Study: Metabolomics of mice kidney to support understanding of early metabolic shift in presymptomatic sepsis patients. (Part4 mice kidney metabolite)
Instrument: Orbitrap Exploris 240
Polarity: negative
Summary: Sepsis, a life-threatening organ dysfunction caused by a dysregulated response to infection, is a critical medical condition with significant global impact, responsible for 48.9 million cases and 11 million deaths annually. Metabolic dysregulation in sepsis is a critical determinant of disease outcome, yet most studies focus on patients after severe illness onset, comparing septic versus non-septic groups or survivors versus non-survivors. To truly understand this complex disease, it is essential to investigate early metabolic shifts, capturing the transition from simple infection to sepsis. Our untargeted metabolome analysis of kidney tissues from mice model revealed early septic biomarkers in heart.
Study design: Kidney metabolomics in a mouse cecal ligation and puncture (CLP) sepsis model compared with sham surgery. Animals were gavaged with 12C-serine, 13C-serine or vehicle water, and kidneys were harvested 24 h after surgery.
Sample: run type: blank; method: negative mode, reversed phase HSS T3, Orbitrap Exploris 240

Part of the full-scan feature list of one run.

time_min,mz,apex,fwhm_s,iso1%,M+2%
11.79,231.871,4.0e4,70,-,-
11.80,417.849,3.6e4,18,-,-
11.80,230.905,3.3e4,11,-,-
11.81,325.907,3.7e4,20,-,-
11.81,274.960,3.3e4,20,-,-
11.81,178.949,2.7e4,10,-,-
11.82,437.814,2.8e4,5,-,-
11.82,754.740,2.6e4,7,-,-
11.83,187.889,3.4e4,5,-,-
11.83,236.880,3.0e4,14,-,-
11.84,478.777,4.0e4,26,-,-
11.84,128.871,3.2e4,10,-,-
11.84,669.749,3.0e4,14,-,-
11.86,201.867,1.3e5,3,-,-
11.86,235.827,1.2e5,7,-,-
11.86,102.932,1.1e5,7,-,-
11.86,136.892,1.0e5,3,-,-
11.86,227.796,9.7e4,5,-,-
11.86,259.872,8.3e4,3,-,-
11.86,142.929,7.5e4,16,-,-
11.86,135.895,6.3e4,3,-,-
11.86,418.846,4.5e4,21,-,-
11.86,215.934,4.0e4,52,-,-
11.86,186.853,3.9e4,70,-,-
11.86,115.957,3.8e4,28,-,-
11.86,116.921,3.7e4,9,-,-
11.86,159.947,3.3e4,7,-,-
11.86,171.932,3.3e4,9,-,-
11.86,455.786,2.7e4,9,-,-
11.86,203.844,2.6e4,7,-,-
11.87,657.717,3.2e4,9,-,-
11.87,160.893,3.0e4,11,-,-
11.87,300.953,3.0e4,4,-,-
11.87,248.922,2.7e4,4,-,-
11.87,155.897,2.6e4,15,-,-
11.87,324.908,2.6e4,11,-,-
11.87,218.869,2.5e4,6,-,-
11.88,793.690,3.6e4,18,-,-
11.88,186.934,3.5e4,16,-,-
11.88,193.997,3.1e4,7,-,-
11.88,114.949,3.0e4,6,-,-
11.88,432.181,2.7e4,4,-,-
11.88,238.859,2.7e4,11,-,-
11.89,262.858,3.8e4,18,-,-
11.89,611.717,3.8e4,18,-,-
11.89,349.903,3.7e4,24,-,-
11.89,203.074,3.6e4,10,-,-
11.89,197.808,3.4e4,7,-,-
11.89,319.890,3.2e4,30,-,-
11.89,464.164,3.1e4,3,-,-
11.89,665.777,2.5e4,11,-,-
11.90,223.951,4.8e4,87,-,-
11.90,266.896,4.3e4,30,-,-
11.90,550.799,3.8e4,42,-,-
11.90,276.896,3.0e4,34,-,-
11.90,450.843,2.6e4,9,-,-
11.90,483.791,2.5e4,6,-,-
11.91,462.878,8.7e4,32,-,-
11.91,151.884,3.9e4,107,-,-
11.91,289.895,3.8e4,7,-,-
11.92,573.789,5.4e4,96,-,-
11.92,197.924,4.9e4,26,-,-
11.92,244.884,4.8e4,6,-,-
11.92,309.857,4.6e4,91,-,-
11.92,181.907,3.5e4,25,-,-
11.92,134.988,3.5e4,5,-,-
11.92,224.909,3.4e4,14,-,-
11.93,250.884,3.6e4,9,-,-
11.94,131.935,4.3e4,45,-,-
11.94,367.877,3.5e4,6,-,-
11.94,327.831,3.2e4,38,-,-
11.94,495.791,2.7e4,4,-,-
11.95,500.784,4.4e4,9,-,-
11.95,384.874,4.0e4,12,-,-
11.95,474.780,3.4e4,13,-,-
11.95,535.808,3.2e4,9,-,-
11.95,517.779,3.0e4,8,-,-
11.96,204.018,3.9e4,64,-,-
11.96,678.795,3.3e4,6,-,-
11.96,407.879,3.1e4,10,-,-
11.96,290.890,3.0e4,12,-,-
11.96,778.710,2.8e4,7,-,-
11.96,101.981,2.5e4,11,-,-
11.98,257.920,4.2e4,114,-,-
11.98,294.880,3.6e4,7,-,-
11.99,527.808,6.9e4,20,-,-
11.99,660.710,5.6e4,18,-,-
11.99,594.838,3.6e4,5,-,-
11.99,99.962,3.3e4,7,-,-
11.99,325.906,2.9e4,11,-,-
11.99,204.974,2.9e4,8,-,-
11.99,388.890,2.6e4,16,-,-
12.00,324.908,3.4e4,6,-,-
12.00,327.906,3.2e4,5,-,-
12.00,790.695,3.1e4,14,-,-
12.01,178.904,2.6e4,5,-,-
12.02,212.921,5.4e4,27,-,-
12.02,251.938,4.4e4,32,-,-
12.02,672.779,3.3e4,11,-,-
12.03,426.104,2.6e4,8,-,-
12.04,515.823,1.3e5,5,-,-
12.04,132.923,9.2e4,9,-,-
12.04,350.858,8.9e4,4,-,-
12.04,561.865,8.7e4,5,-,-
12.04,262.858,8.3e4,3,-,-
12.04,356.130,7.5e4,5,-,-
12.04,121.923,7.3e4,6,-,-
12.04,158.939,6.9e4,35,-,-
12.04,305.860,5.3e4,191,-,-
12.04,162.934,5.1e4,20,-,-
12.04,583.810,5.0e4,10,-,-
12.04,263.866,4.8e4,39,-,-
12.04,251.915,4.6e4,13,-,-
12.04,147.935,4.6e4,9,-,-
12.04,178.960,4.3e4,6,-,-
12.04,654.720,4.3e4,16,-,-
12.04,342.825,4.0e4,13,-,-
12.04,336.879,4.0e4,9,-,-
12.04,191.937,3.1e4,6,-,-
12.04,84.991,3.1e4,5,-,-
12.04,367.877,2.8e4,9,-,-
12.04,297.865,2.6e4,5,-,-
12.05,519.778,4.0e4,41,-,-
12.05,172.909,3.2e4,12,-,-
12.06,102.934,8.7e4,120,-,-
12.06,738.767,3.7e4,10,-,-
12.06,414.851,3.5e4,38,-,-
12.06,339.807,3.2e4,16,-,-
12.06,128.871,3.0e4,5,-,-
12.07,217.872,3.3e4,7,-,-
12.07,497.813,2.7e4,4,-,-
12.08,426.829,3.3e4,3,-,-
12.08,482.811,3.2e4,10,-,-
12.08,464.163,3.1e4,6,-,-
12.08,306.908,3.0e4,16,-,-
12.08,526.810,2.9e4,10,-,-
12.08,204.974,2.9e4,9,-,-
12.08,256.920,2.8e4,12,-,-
12.10,147.939,2.9e4,7,-,-
12.10,199.887,2.7e4,6,-,-
12.11,462.878,6.3e4,12,-,-
12.11,160.893,3.8e4,8,-,-
12.11,209.919,3.7e4,7,-,-
12.12,274.960,3.4e4,8,-,-
12.12,187.098,3.4e4,5,-,-
12.12,171.932,2.9e4,7,-,-
12.13,330.899,3.7e4,39,-,-
12.13,178.904,3.6e4,14,-,-
12.13,193.839,3.2e4,14,-,-
12.13,166.994,2.8e4,6,-,-
12.14,89.941,4.6e4,63,-,-
12.14,860.677,3.5e4,6,-,-
12.14,327.906,3.2e4,5,-,-
12.14,523.813,2.7e4,11,-,-
12.14,624.708,2.5e4,6,-,-
12.15,624.755,3.8e4,25,-,-
12.15,266.896,3.1e4,11,-,-
12.15,228.897,3.1e4,6,-,-
12.15,251.852,2.9e4,24,-,-
12.15,606.788,2.6e4,4,-,-
12.16,233.890,3.5e4,13,-,-
12.16,308.864,3.2e4,6,-,-
12.17,219.951,9.8e4,7,-,-
12.17,778.711,3.6e4,5,-,-
12.17,619.767,3.4e4,14,-,-
12.17,248.922,3.2e4,7,-,-
12.17,195.855,2.5e4,11,-,-
12.17,178.949,2.5e4,5,-,-
12.18,425.170,5.1e4,41,-,-
12.18,463.890,3.8e4,19,-,-
12.18,374.132,3.7e4,11,-,-
12.18,131.935,3.3e4,8,-,-
12.19,201.859,4.5e4,5,-,-
12.19,191.946,4.3e4,40,-,-
12.19,538.801,3.5e4,9,-,-
12.19,128.871,2.9e4,9,-,-
12.19,266.919,2.6e4,13,-,-
12.19,396.877,2.6e4,7,-,-
12.21,372.901,5.3e4,112,-,-
12.21,357.922,4.5e4,101,-,-
12.21,276.896,2.8e4,8,-,-
12.22,191.932,4.0e4,6,-,-
12.22,324.835,3.4e4,18,-,-
12.22,754.741,3.0e4,11,-,-
12.22,766.697,2.8e4,5,-,-
12.23,325.906,3.6e4,14,-,-
12.23,524.775,3.4e4,7,-,-
12.23,289.895,3.3e4,35,-,-
12.23,251.915,3.3e4,18,-,-
12.24,290.890,3.1e4,5,-,-
12.24,344.864,3.1e4,10,-,-
12.25,130.984,3.5e4,9,-,-
12.25,210.867,2.8e4,8,-,-
12.25,667.703,2.6e4,12,-,-
12.26,498.784,1.3e5,3,-,-
12.26,350.858,6.4e4,17,-,-
12.26,673.742,5.4e4,86,-,-
12.26,149.004,4.3e4,66,-,-
12.26,244.884,3.9e4,4,-,-
12.26,516.823,3.8e4,8,-,-
